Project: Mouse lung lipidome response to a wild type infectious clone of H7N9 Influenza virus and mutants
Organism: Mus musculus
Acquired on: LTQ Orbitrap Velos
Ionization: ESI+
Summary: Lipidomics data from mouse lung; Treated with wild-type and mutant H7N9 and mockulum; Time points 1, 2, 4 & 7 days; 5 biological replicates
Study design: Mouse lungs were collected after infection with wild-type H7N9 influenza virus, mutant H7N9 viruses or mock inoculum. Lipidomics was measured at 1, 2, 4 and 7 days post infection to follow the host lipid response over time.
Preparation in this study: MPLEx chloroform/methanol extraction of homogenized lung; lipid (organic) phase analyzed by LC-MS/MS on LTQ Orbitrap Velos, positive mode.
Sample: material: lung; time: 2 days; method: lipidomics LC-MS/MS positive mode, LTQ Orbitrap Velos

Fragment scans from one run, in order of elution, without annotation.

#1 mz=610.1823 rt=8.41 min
m/z 149.0443;440 / 221.0834;530 / 239.0941;270 / 281.0502;303 / 285.0088;999 / 299.0609;440 / 344.9747;155 / 355.0688;897 / 400.9835;257 / 418.9933;139.

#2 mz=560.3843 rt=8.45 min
m/z 184.1245;196 / 388.3590;97 / 419.3932;108 / 444.4431;102 / 497.2936;207 / 515.3716;341 / 524.2394;208 / 525.3966;122 / 542.3170;999 / 543.4020;292.

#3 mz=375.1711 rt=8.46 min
m/z 263.0461;487 / 319.1088;999 / 375.1713;527.

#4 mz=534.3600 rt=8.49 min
m/z 347.9210;90 / 376.1740;417 / 377.1770;496 / 432.2368;367 / 433.2395;999 / 474.8698;371 / 488.2990;91 / 489.3018;728 / 492.8795;159 / 534.3597;259.

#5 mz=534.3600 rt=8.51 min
m/z 432.2635;88 / 433.2408;171 / 488.3446;185 / 489.3364;999.

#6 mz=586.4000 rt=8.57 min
m/z 431.3202;172 / 465.2875;75 / 487.2653;999 / 505.3359;86 / 523.3796;110 / 526.3629;277 / 541.3422;203 / 543.0845;92 / 568.3151;231 / 569.4749;323.

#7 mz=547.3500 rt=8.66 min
m/z 165.1854;134 / 362.2846;138 / 371.3420;130 / 448.2129;135 / 487.3106;501 / 488.3939;238 / 502.3158;521 / 515.1972;825 / 529.3640;585 / 530.3864;999.

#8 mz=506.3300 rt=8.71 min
m/z 97.0645;68 / 169.8523;37 / 184.0726;50 / 194.8167;32 / 375.1677;56 / 376.1740;456 / 377.1768;670 / 432.2366;290 / 433.2390;999 / 489.3016;672.

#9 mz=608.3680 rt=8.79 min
m/z 392.2807;172 / 423.3800;315 / 449.2108;166 / 510.4323;500 / 548.2909;184 / 552.3916;193 / 563.2766;665 / 565.3695;185 / 590.6811;719 / 591.5215;999.

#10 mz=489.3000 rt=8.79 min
m/z 319.1095;61 / 320.1116;154 / 321.1145;160 / 375.1709;83 / 376.1743;602 / 377.1772;999 / 432.2382;53 / 433.2398;174.

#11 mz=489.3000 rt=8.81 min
m/z 376.1883;62 / 377.1989;107 / 431.3256;27 / 432.3071;307 / 433.2921;999.

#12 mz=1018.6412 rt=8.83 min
m/z 493.9662;135 / 500.3706;99 / 531.3204;999 / 532.3622;921 / 624.2626;81 / 725.4178;106 / 897.6019;93 / 917.2102;86 / 983.8467;76 / 1000.8209;199.

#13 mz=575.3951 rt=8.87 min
m/z 319.2790;55 / 431.3490;59 / 432.2257;132 / 487.3254;109 / 488.3086;999 / 517.3458;99 / 530.3640;322 / 531.1761;52 / 557.3505;192 / 558.4595;63.

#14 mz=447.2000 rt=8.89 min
m/z 165.0305;24 / 241.0610;11 / 273.2203;12 / 297.1237;27 / 335.0791;6 / 353.1865;236 / 391.1412;141 / 447.2041;999.

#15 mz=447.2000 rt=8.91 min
m/z 141.0751;86 / 273.2051;64 / 289.1957;103 / 297.0985;33 / 307.2059;50 / 353.1800;548 / 391.1343;999 / 392.0589;27 / 429.2620;35 / 431.0941;124.

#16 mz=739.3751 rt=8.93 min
m/z 253.0793;304 / 545.4406;728 / 554.5479;999 / 621.2371;638 / 625.5358;825 / 641.6475;352 / 665.9634;442 / 695.8094;351 / 721.3676;683 / 722.5999;507.

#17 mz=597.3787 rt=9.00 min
m/z 253.1256;256 / 293.1168;254 / 444.3979;361 / 457.4001;560 / 477.2126;360 / 492.1111;272 / 524.0451;371 / 541.3061;397 / 552.6061;305 / 579.3570;999.

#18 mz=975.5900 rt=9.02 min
m/z 319.1727;147 / 375.2322;419 / 376.1984;473 / 431.1842;369 / 432.3399;768 / 433.3263;270 / 487.3458;726 / 488.3031;999 / 489.2854;602 / 957.6034;111.

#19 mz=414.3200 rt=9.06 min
m/z 145.0203;115 / 193.1312;116 / 211.1157;287 / 217.2064;69 / 337.1368;93 / 351.3181;93 / 355.2193;193 / 369.1154;999 / 397.3429;88 / 414.3141;738.

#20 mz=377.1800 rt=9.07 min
m/z 263.0459;55 / 264.0491;187 / 265.0515;209 / 319.1085;29 / 320.1118;382 / 321.1144;978 / 377.1776;999.

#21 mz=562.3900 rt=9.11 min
m/z 431.3186;99 / 486.1584;68 / 487.2825;999 / 489.3088;106 / 506.2783;79 / 517.3460;414 / 518.6801;101 / 544.3130;255 / 545.2856;232 / 553.9183;103.

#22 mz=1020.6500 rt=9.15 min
m/z 531.4664;198 / 863.2997;289 / 890.5654;199 / 899.3318;398 / 929.4663;176 / 947.0710;234 / 985.3949;260 / 993.4934;177 / 1002.7678;999 / 1003.5859;203.

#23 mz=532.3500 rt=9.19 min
m/z 319.1085;44 / 375.1710;999 / 431.2334;763 / 487.2957;267 / 532.3530;48.

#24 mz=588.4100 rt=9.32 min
m/z 487.3924;456 / 489.4438;426 / 507.4275;255 / 525.3809;360 / 527.3017;249 / 528.3677;275 / 531.4019;461 / 543.2532;906 / 570.3584;999 / 571.4833;667.

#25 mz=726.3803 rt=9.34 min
m/z 240.1300;261 / 541.4678;518 / 609.4508;417 / 628.5734;390 / 639.3491;277 / 641.0599;575 / 663.5531;495 / 668.4869;261 / 690.3446;766 / 708.3645;999.

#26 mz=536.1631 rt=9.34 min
m/z 149.0442;579 / 167.0547;138 / 221.0843;105 / 223.0624;110 / 281.0501;829 / 299.0605;999 / 344.9747;272 / 359.0264;180 / 378.1795;125 / 415.0353;475.

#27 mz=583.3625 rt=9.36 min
m/z 184.0733;91 / 195.0410;394 / 196.0452;107 / 369.1820;80 / 370.0543;75 / 370.1826;117 / 425.1114;674 / 426.1142;999 / 481.1738;202 / 482.1775;846.

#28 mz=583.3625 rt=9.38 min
m/z 481.2093;327 / 482.1707;999 / 483.0747;30 / 525.2352;131 / 526.3636;45 / 527.2753;229 / 538.2897;73 / 565.1256;84 / 565.9024;34 / 583.3669;39.

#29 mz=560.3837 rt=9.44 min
m/z 184.0934;165 / 377.2694;164 / 423.3130;161 / 443.4130;185 / 461.3101;240 / 487.4324;877 / 497.4544;258 / 515.4136;432 / 542.2748;999 / 543.2347;444.

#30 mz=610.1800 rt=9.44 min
m/z 149.0443;101 / 221.0836;205 / 239.0941;96 / 281.0505;109 / 285.0088;150 / 299.0610;150 / 355.0688;999 / 400.9836;73 / 415.0347;82 / 425.3252;84.
